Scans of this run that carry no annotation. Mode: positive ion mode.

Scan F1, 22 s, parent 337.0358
mz,Height
98.9752,26
110.9745,15
116.9855,12
135.0026,809
143.0011,13
158.9966,15
174.9820,185
192.9930,999
201.0072,13
211.0033,12
219.0174,40
228.9939,13
237.0290,16
247.0025,46
247.0496,13
250.9908,14
265.0141,810
265.0557,96
283.0698,22
323.0117,12
337.0345,62

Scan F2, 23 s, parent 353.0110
mz,Height
75.0797,13
85.0282,14
127.0384,13
127.8604,14
135.0026,999
141.1457,13
146.0233,19
150.9754,21
170.9969,16
182.0317,15
186.9873,16
190.9590,23
191.0378,34
192.9935,17
208.9705,85
215.9893,15
219.0179,22
227.0918,12
236.9656,35
265.0140,27
272.0645,48
280.9910,203
353.0120,108

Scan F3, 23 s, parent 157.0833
mz,Height
84.0446,11
84.9597,25
95.0606,12
96.0637,18
97.0647,16
101.0084,26
103.0057,11
103.0239,65
105.0032,40
110.0713,59
110.9752,45
111.0680,45
111.0745,242
113.0083,66
115.0058,21
115.0239,13
115.0862,12
117.0397,25
119.0190,32
121.0164,24
121.0348,26
128.9857,47
129.0398,20
131.0187,397
133.0160,124
133.0333,43
134.0200,15
134.0348,42
135.0502,14
139.0244,22
145.0339,45
146.9966,55
147.0506,23
149.0294,69
151.0268,17
157.0835,999

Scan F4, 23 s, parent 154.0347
mz,Height
82.0137,27
100.0242,97
103.0237,17
109.9584,47
113.0080,151
118.0346,29
131.0187,999
136.0239,51
149.0292,211
154.0346,526

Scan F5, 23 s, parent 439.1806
mz,Height
76.8754,77
84.9886,81
180.1101,73
180.1573,80
222.9197,79
231.0835,999
277.0900,379
292.9857,117
346.9916,81

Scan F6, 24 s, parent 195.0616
mz,Height
82.0137,19
83.0216,999
84.9596,16
92.0469,255
98.9751,16
100.0241,62
100.9906,20
103.0239,20
112.9908,12
113.0081,22
118.0347,23
119.0009,11
126.0397,42
131.0015,115
131.0184,140
133.0341,11
135.0528,44
144.0326,21
149.0118,265
152.0793,72
154.0346,234
167.0225,65
172.0449,100
177.0066,97
177.0656,41
178.0588,34
190.0562,29

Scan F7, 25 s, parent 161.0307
mz,Height
85.0134,44
86.9925,15
101.0082,17
103.0238,193
105.0031,34
105.0214,10
107.0006,15
113.0081,11
115.0057,21
115.0237,44
119.0187,32
121.0343,53
131.0188,44
133.0343,999
143.0187,53
151.0449,272
156.0503,20
161.0293,837

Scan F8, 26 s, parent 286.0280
mz,Height
84.9594,27
110.1240,19
114.0549,26
124.0390,352
138.8876,24
142.0345,39
154.0610,24
162.9935,44
172.9780,112
173.0114,202
190.9883,999
191.0220,128
196.0819,33
199.0442,29
203.0220,25
208.9637,23
214.0921,50
217.0042,61
232.0168,33
240.0722,36
240.1079,43
244.9988,170
256.0511,25
263.0096,421
268.1031,50
286.0273,42

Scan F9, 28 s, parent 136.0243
mz,Height
91.0541,151
100.0241,32
113.0081,124
118.0345,12
118.0649,12
119.0490,90
131.0187,999

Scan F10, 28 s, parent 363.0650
mz,Height
78.9339,9
98.9749,30
104.9186,10
106.9970,10
109.8495,9
142.9380,89
155.0010,24
173.0121,126
187.0266,20
189.0072,13
191.0227,74
195.0595,16
205.0017,11
215.0221,15
215.0401,15
219.0179,24
229.0043,16
237.0288,13
239.0206,18
239.0872,14
241.0043,40
243.1200,165
247.0135,10
253.0014,16
257.0348,18
259.0126,15
265.0583,42
269.0317,13
271.0154,14
283.1132,55
289.0243,14
363.0676,999

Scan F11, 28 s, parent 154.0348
mz,Height
82.0137,25
100.0242,108
103.0238,22
109.9585,141
112.9666,32
113.0081,163
118.0346,39
129.0395,22
131.0187,999
131.0550,99
136.0240,52
136.0752,17
147.0498,11
149.0293,196
149.0655,61
154.0347,494

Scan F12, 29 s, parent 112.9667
mz,Height
77.0085,14
79.0543,15
83.0491,71
85.0285,12
85.0646,23
86.9926,20
88.9903,23
89.9507,999
95.0242,16
95.0491,38
96.0440,11
100.0241,30
101.0251,22
102.0218,29
103.0244,58
105.0031,75
107.0006,66
107.9612,112
108.0033,26
110.0306,13
112.9666,709

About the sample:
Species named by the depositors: Homo sapiens
Instrument: Q Exactive
Sample: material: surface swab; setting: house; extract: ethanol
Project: Homechem LCMS data
Keywords: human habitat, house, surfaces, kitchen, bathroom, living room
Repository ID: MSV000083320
